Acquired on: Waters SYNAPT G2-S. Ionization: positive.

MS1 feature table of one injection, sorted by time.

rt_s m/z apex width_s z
176 625.1885 6.3e2 15 -
176 138.9643 4.9e2 145 -
176 242.8928 3.6e2 37 -
176 563.2345 2.9e2 20 -
180 303.1771 2.3e3 15 -
180 251.1253 2.1e3 15 -
180 391.1951 4.9e2 20 -
180 144.9823 3.4e2 85 -
180 225.9111 3.4e2 41 -
180 221.0782 2.8e2 48 -
184 317.1564 1.2e3 20 -
184 137.9641 5.4e2 93 -
184 192.9385 2.2e2 41 -
188 193.1308 6.1e2 16 -
188 213.8890 4.8e2 126 -
188 249.1098 4.8e2 101 -
188 149.9067 4.7e2 129 -
188 205.0826 4.5e2 33 -
188 188.9366 3.9e2 57 -
188 101.9573 3.5e2 61 -
188 291.8665 3.5e2 28 -
188 307.0813 3.2e2 93 -
188 243.8819 2.9e2 32 -
188 221.1147 2.6e2 76 -
193 223.0938 2.1e3 21 -
193 133.1012 8.0e2 28 -
193 114.9655 6.5e2 52 -
193 161.0961 5.1e2 48 -
193 178.1224 3.5e2 84 -
193 626.7991 3.3e2 25 -
193 201.8866 2.8e2 33 -
196 347.2034 2.2e3 16 -
196 185.8858 3.6e2 164 -
196 307.8601 3.4e2 40 -
196 242.8908 3.2e2 36 -
196 182.9612 2.5e2 33 -
201 102.0131 9.4e2 192 -
201 209.9391 7.2e2 56 -
201 266.9155 3.8e2 69 -
201 125.9640 2.5e2 76 -
